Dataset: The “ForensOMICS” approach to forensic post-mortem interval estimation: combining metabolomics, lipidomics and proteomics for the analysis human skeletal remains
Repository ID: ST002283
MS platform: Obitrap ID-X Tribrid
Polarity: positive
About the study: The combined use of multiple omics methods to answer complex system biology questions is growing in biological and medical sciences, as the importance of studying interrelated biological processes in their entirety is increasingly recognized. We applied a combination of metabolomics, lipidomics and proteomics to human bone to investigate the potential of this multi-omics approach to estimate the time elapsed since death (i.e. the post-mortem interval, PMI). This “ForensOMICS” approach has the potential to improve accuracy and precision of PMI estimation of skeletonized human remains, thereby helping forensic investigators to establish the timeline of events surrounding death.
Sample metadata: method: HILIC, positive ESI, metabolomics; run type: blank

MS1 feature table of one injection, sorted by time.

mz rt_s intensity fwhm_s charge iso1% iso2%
244.154 287 2.9e4 9 - - -
519.042 288 4.5e4 48 - - -
784.489 288 4.2e4 29 - - -
644.458 288 3.4e4 23 - - -
864.533 288 2.7e4 5 - - -
525.043 288 6.0e4 6 - - -
700.426 288 3.6e4 21 - - -
776.536 288 2.6e4 3 - - -
627.436 289 7.7e4 6 - - -
464.968 289 4.0e4 8 - - -
587.365 289 3.8e4 4 - - -
607.458 289 4.9e4 5 - - -
696.011 289 2.8e4 10 - - -
651.789 290 5.3e4 3 - - -
613.507 290 3.9e4 16 - - -
198.128 290 3.8e4 48 - - -
627.770 290 3.6e4 15 - - -
342.212 290 2.8e4 5 - - -
201.240 290 2.3e4 6 - - -
534.387 291 9.0e4 11 - - -
651.484 291 4.9e4 22 - - -
393.210 291 4.6e4 49 - - -
528.907 291 3.9e4 11 - - -
608.097 291 2.9e4 3 - - -
695.481 291 2.8e4 6 - - -
849.518 291 2.7e4 5 - - -
474.291 291 3.9e4 15 - - -
553.486 291 3.5e4 41 - - -
538.679 291 3.0e4 6 - - -
684.202 291 2.4e4 5 - - -
172.152 292 3.4e4 13 - - -
158.154 293 1.4e5 6 - - -
680.806 293 3.8e4 13 - - -
908.064 293 3.2e4 12 - - -
179.063 293 3.0e4 9 - - -
173.461 294 1.7e5 8 - - -
732.460 294 8.8e4 2 - - -
184.064 294 6.3e4 10 - - -
375.347 294 4.2e4 73 - - -
613.095 294 4.2e4 13 - - -
228.268 294 3.9e4 7 - - -
658.510 294 3.8e4 11 - - -
740.037 294 3.8e4 8 - - -
700.426 294 3.8e4 9 - - -
284.178 294 3.6e4 17 - - -
138.066 294 3.6e4 18 - - -
906.699 294 3.5e4 17 - - -
558.917 294 3.2e4 5 - - -
658.476 294 3.1e4 8 - - -
171.138 294 2.9e4 5 - - -
504.338 294 2.8e4 10 - - -
370.736 294 2.8e4 8 - - -
749.540 294 2.8e4 9 - - -
427.378 294 2.7e4 6 - - -
578.919 294 2.5e4 5 - - -
439.382 295 4.2e4 37 - - -
585.444 295 3.9e4 8 - - -
228.232 295 3.6e4 14 - - -
123.964 295 3.0e4 4 - - -
518.317 295 2.8e4 6 - - -
519.376 296 4.1e4 22 - - -
534.721 296 3.9e4 14 - - -
173.458 297 1.8e5 2 - - -
538.345 297 8.3e4 4 - - -
673.496 297 5.4e4 10 - - -
968.166 297 4.2e4 22 - - -
510.436 297 3.7e4 40 - - -
578.370 297 3.0e4 8 - - -
608.097 297 2.9e4 10 - - -
885.549 298 6.0e4 9 2 56 -
629.470 298 5.3e4 10 - - -
695.510 298 4.8e4 9 - - -
611.722 298 4.2e4 9 - - -
641.777 298 3.9e4 12 - - -
950.725 298 3.5e4 8 - - -
683.500 299 3.9e4 15 - - -
543.340 299 3.3e4 10 - - -
525.455 299 2.9e4 5 - - -
661.487 299 2.9e4 4 - - -
570.421 299 2.7e4 4 - - -
492.816 299 1.6e5 17 - - -
512.822 299 1.4e5 12 1 26 -
489.807 299 1.4e5 15 - - -
521.772 299 1.0e5 20 - - -
555.855 299 6.3e4 26 - - -
487.811 299 4.2e4 5 - - -
470.812 299 3.5e4 16 - - -
453.785 300 1.3e5 18 - - -
469.800 300 8.4e4 15 - - -
146.100 300 2.9e4 18 - - -
629.972 300 3.4e4 4 - - -
688.486 300 3.1e4 9 - - -
510.826 300 2.7e4 7 - - -
628.194 300 2.3e4 6 - - -
410.788 301 6.2e4 13 - - -
909.621 301 4.6e4 9 - - -
564.071 301 4.2e4 19 - - -
139.988 301 3.7e4 56 - - -
788.478 301 3.5e4 15 - - -
627.770 301 3.5e4 5 - - -
657.534 301 3.3e4 13 - - -
570.712 301 2.9e4 5 - - -
228.268 301 2.9e4 21 - - -
582.593 301 2.9e4 4 - - -
496.815 301 2.8e4 6 - - -
364.342 301 2.7e4 21 - - -
303.884 302 3.9e4 7 - - -
298.186 302 2.5e4 20 - - -
521.828 302 2.5e4 4 - - -
173.460 303 1.8e5 5 - - -
864.533 303 4.2e4 5 - - -
509.460 303 3.9e4 54 - - -
910.124 303 3.7e4 9 - - -
392.749 303 3.3e4 5 - - -
167.154 303 3.3e4 6 - - -
749.539 303 3.0e4 8 - - -
639.474 303 2.6e4 3 - - -
241.203 303 6.7e4 11 2 44 -
820.509 303 3.9e4 39 - - -
740.037 303 3.4e4 7 - - -
415.254 303 2.6e4 7 - - -
363.311 304 2.4e4 5 - - -
655.080 305 3.9e4 27 - - -
401.764 305 3.7e4 11 - - -
862.672 305 3.5e4 11 - - -
622.773 305 3.3e4 18 - - -
758.221 305 2.3e4 6 - - -
598.419 306 2.9e4 6 - - -
280.096 307 5.5e4 40 - - -
479.644 307 5.1e4 25 - - -
710.998 307 4.0e4 5 - - -
137.046 307 3.4e4 11 - - -
416.249 307 3.3e4 7 - - -
179.063 307 2.8e4 6 - - -
568.029 307 2.5e4 5 - - -
279.159 308 3.1e4 41 - - -
732.511 308 3.0e4 8 - - -
445.790 308 5.0e4 17 - - -
906.698 308 4.8e4 28 - - -
661.487 308 4.6e4 7 - - -
284.178 308 3.9e4 8 - - -
717.522 308 3.7e4 12 - - -
103.955 308 3.6e4 33 - - -
451.790 308 3.5e4 6 - - -
536.904 308 3.5e4 4 - - -
702.502 308 3.5e4 9 - - -
700.426 308 2.9e4 4 - - -
908.063 308 2.9e4 4 - - -
227.127 308 2.8e4 4 - - -
864.037 309 4.7e4 13 - - -
578.747 309 4.0e4 14 - - -
608.098 309 3.4e4 8 - - -
289.237 309 3.3e4 38 - - -
198.127 309 2.8e4 27 - - -
727.527 309 3.9e4 26 - - -
491.309 309 3.5e4 6 - - -
569.481 309 2.8e4 5 - - -
228.195 309 2.6e4 7 - - -
556.356 309 2.4e4 8 - - -
440.322 310 3.4e4 6 - - -
173.461 311 1.5e5 11 - - -
423.777 311 5.5e4 12 - - -
543.340 311 5.1e4 9 - - -
655.414 311 4.6e4 16 - - -
240.152 311 3.9e4 6 - - -
363.311 311 3.6e4 25 - - -
521.829 311 3.0e4 5 - - -
600.431 311 2.9e4 15 - - -
657.534 311 2.9e4 5 - - -
864.533 311 2.8e4 5 - - -
907.563 311 2.7e4 15 - - -
758.221 311 2.7e4 5 - - -
370.736 311 2.6e4 19 - - -
428.798 311 5.2e4 15 - - -
484.380 311 3.7e4 16 - - -
626.396 311 3.0e4 12 - - -
251.000 312 3.4e4 34 - - -
909.621 312 3.2e4 9 - - -
509.328 312 2.5e4 5 - - -
595.588 312 3.1e4 19 - - -
415.254 312 2.9e4 4 - - -
499.314 312 2.7e4 6 - - -
641.776 313 3.2e4 3 - - -
587.366 313 2.8e4 10 - - -
319.284 313 2.4e4 8 - - -
492.377 314 4.0e4 21 - - -
862.672 315 3.0e4 7 - - -
688.986 315 3.0e4 5 - - -
578.369 315 2.4e4 5 - - -
598.420 315 4.0e4 5 - - -
497.424 315 2.4e4 6 - - -
788.479 316 2.7e4 4 - - -
793.064 316 9.0e4 11 - - -
393.210 316 6.2e4 4 - - -
600.382 316 5.9e4 6 - - -
525.043 316 5.4e4 19 - - -
680.806 316 5.2e4 14 - - -
842.526 316 4.7e4 7 - - -
784.489 316 4.5e4 12 - - -
437.236 316 3.9e4 7 - - -
783.562 316 3.7e4 6 - - -
744.452 316 3.7e4 8 - - -
342.212 316 3.6e4 13 - - -
173.078 316 2.8e4 12 - - -
723.512 316 2.8e4 6 - - -
295.226 316 2.8e4 15 - - -
565.854 316 2.6e4 4 - - -
801.061 316 2.6e4 7 - - -
701.560 317 3.3e4 24 - - -
528.907 318 3.9e4 29 - - -
277.191 318 3.5e4 46 - - -
683.500 318 4.2e4 15 - - -
196.126 318 3.5e4 35 - - -
427.378 318 3.4e4 14 - - -
328.266 319 8.2e4 5 - - -
303.883 319 5.8e4 9 - - -
228.232 319 4.2e4 14 - - -
297.242 319 4.2e4 99 - - -
543.340 319 3.8e4 9 - - -
130.163 319 2.9e4 7 - - -
223.117 319 2.6e4 4 - - -
158.154 319 2.4e4 4 - - -
749.539 319 3.9e4 13 - - -
410.788 320 3.6e4 5 - - -
474.291 320 3.5e4 26 - - -
279.232 320 2.8e4 14 - - -
372.260 321 1.1e5 5 - - -
349.183 321 8.4e4 10 - - -
416.286 321 8.0e4 7 - - -
695.510 321 7.8e4 11 - - -
717.523 321 6.6e4 6 - - -
600.468 321 6.5e4 5 - - -
761.549 321 5.5e4 6 - - -
167.154 321 5.3e4 8 - - -
859.103 321 5.3e4 38 - - -
393.210 321 5.3e4 10 - - -
585.444 321 5.0e4 13 - - -
430.265 321 4.5e4 33 - - -
450.415 321 4.3e4 5 - - -
702.502 321 3.9e4 10 - - -
946.655 321 3.6e4 5 - - -
138.066 321 3.5e4 35 - - -
481.262 321 3.3e4 5 - - -
423.777 321 3.1e4 9 - - -
862.673 321 2.4e4 7 - - -
173.459 321 1.8e5 5 - - -
886.051 321 5.0e4 11 - - -
279.159 321 3.2e4 15 - - -
627.770 321 3.2e4 4 - - -
172.152 321 3.2e4 25 - - -
709.515 322 7.5e4 11 - - -
607.457 322 7.0e4 4 2 67 -
696.011 322 6.4e4 4 - - -
651.986 322 5.4e4 9 - - -
739.536 322 5.3e4 5 - - -
608.097 322 5.2e4 6 - - -
519.376 322 4.5e4 16 - - -
741.466 322 4.0e4 4 - - -
784.062 322 3.9e4 3 - - -
718.024 322 3.8e4 11 - - -
504.338 322 3.8e4 7 - - -
524.004 322 3.7e4 9 - - -
578.370 322 3.2e4 6 - - -
658.977 322 2.8e4 5 - - -
818.645 322 2.6e4 6 - - -
378.358 323 3.8e4 71 - - -
655.080 323 2.7e4 4 - - -
968.164 323 2.9e4 5 - - -
354.285 325 3.7e4 37 - - -
744.452 325 3.5e4 5 - - -
595.588 325 3.3e4 6 - - -
832.504 325 3.2e4 5 - - -
284.178 325 2.9e4 11 - - -
758.220 325 2.6e4 6 - - -
173.461 325 1.5e5 5 - - -
673.496 325 4.2e4 7 - - -
568.030 326 2.9e4 4 - - -
228.232 326 2.7e4 14 - - -
453.325 326 3.5e4 11 - - -
123.964 326 3.2e4 22 - - -
805.492 327 3.0e4 5 - - -
171.138 327 2.9e4 10 - - -
139.988 327 2.7e4 7 - - -
179.064 327 2.7e4 5 - - -
570.712 328 4.5e4 4 - - -
428.798 328 4.4e4 5 - - -
470.812 328 3.4e4 5 - - -
864.531 328 2.9e4 15 - - -
392.749 329 3.5e4 7 - - -
600.431 329 3.0e4 5 - - -
125.107 329 2.3e4 9 - - -
298.186 329 2.8e4 11 - - -
746.528 329 2.5e4 8 - - -
453.785 330 1.6e5 5 - - -
410.788 330 6.1e4 14 - - -
472.797 330 5.8e4 17 - - -
640.738 330 5.4e4 38 - - -
303.883 330 4.6e4 8 - - -
228.268 330 4.5e4 12 - - -
909.621 330 4.4e4 9 - - -
491.309 330 2.6e4 8 - - -
492.816 330 1.4e5 2 - - -
512.822 330 1.2e5 6 - - -
158.154 331 2.8e4 4 - - -
656.787 331 2.4e4 5 - - -
628.499 332 4.0e4 9 - - -
886.050 332 3.6e4 5 - - -
932.137 332 2.4e4 5 - - -
749.539 332 3.6e4 25 - - -
198.127 332 2.3e4 2 - - -
427.378 333 3.4e4 5 - - -
783.559 333 2.4e4 4 - - -
683.500 333 3.4e4 26 - - -
724.515 333 2.6e4 6 - - -
194.117 334 1.6e5 14 - - -
439.382 334 3.9e4 9 - - -
519.711 334 3.8e4 4 - - -
771.552 334 3.6e4 10 - - -
585.444 334 3.6e4 18 - - -
695.510 334 3.5e4 11 - - -
370.736 334 3.2e4 18 - - -
611.721 335 6.0e4 24 - - -
295.226 335 4.4e4 26 - - -
655.079 335 4.4e4 11 3 96 -
484.380 335 4.4e4 42 - - -
672.410 335 4.1e4 18 - - -
788.478 335 3.6e4 17 - - -
822.573 335 9.8e4 6 - - -
701.560 335 5.4e4 9 - - -
564.071 335 5.0e4 11 - - -
580.930 335 4.7e4 23 - - -
702.502 335 4.0e4 6 - - -
657.534 335 3.7e4 8 - - -
626.397 335 3.7e4 16 - - -
474.291 335 3.5e4 8 - - -
437.236 335 3.2e4 4 - - -
509.460 335 3.1e4 27 - - -
401.764 335 3.0e4 6 - - -
553.487 335 2.7e4 7 - - -
880.615 336 9.5e4 4 - - -
613.094 336 4.1e4 24 - - -
907.563 336 3.4e4 5 - - -
587.366 336 3.1e4 6 - - -
642.111 336 4.5e4 17 - - -
600.432 336 3.8e4 17 2 100 -
866.599 336 3.6e4 23 - - -
641.073 336 3.3e4 5 - - -
784.062 336 3.2e4 9 - - -
386.239 336 3.0e4 11 - - -
538.679 336 2.9e4 9 - - -
849.518 337 3.8e4 11 - - -
754.522 337 3.3e4 19 - - -
595.588 337 3.1e4 18 - - -
279.231 337 3.0e4 13 - - -
564.405 337 2.6e4 5 - - -
186.221 338 3.9e4 108 - - -
139.988 338 3.3e4 4 - - -
470.811 338 3.3e4 5 - - -
570.713 338 3.0e4 5 - - -
525.043 338 5.9e4 6 - - -
423.777 338 3.5e4 4 - - -
695.481 338 3.3e4 8 - - -
228.268 338 3.1e4 3 - - -
864.533 338 2.9e4 5 - - -
524.004 339 2.5e4 4 - - -
842.527 340 2.6e4 5 - - -
732.511 341 3.3e4 10 2 122 -
179.064 341 2.6e4 7 - - -
967.664 341 4.0e4 15 2 155 -
172.152 341 2.7e4 15 - - -
241.203 342 1.6e5 11 - - -
554.059 342 1.4e5 4 - - -
534.387 342 1.4e5 3 - - -
597.751 342 1.2e5 3 - - -
569.069 342 9.3e4 2 - - -
666.131 342 9.3e4 8 - - -
651.789 342 8.1e4 2 - - -
622.773 342 8.0e4 3 - - -
627.101 342 7.8e4 8 - - -
513.321 342 5.9e4 5 - - -
655.414 342 4.8e4 4 - - -
700.426 342 4.7e4 36 - - -
688.485 342 4.7e4 19 - - -
946.654 342 4.4e4 6 - - -
862.672 342 4.2e4 21 - - -
644.960 342 4.1e4 4 - - -
658.509 342 3.8e4 21 - - -
755.025 342 3.6e4 6 - - -
279.159 342 3.3e4 4 - - -
666.972 342 3.3e4 4 - - -
556.356 342 3.2e4 4 - - -
227.150 342 3.1e4 15 - - -
536.904 342 3.0e4 9 - - -
613.507 342 2.9e4 11 - - -
980.593 342 2.7e4 7 - - -
656.787 342 3.2e4 5 - - -
578.747 343 5.3e4 26 - - -
608.097 344 5.3e4 14 - - -
578.369 345 5.2e4 6 - - -
163.123 345 4.8e4 16 - - -
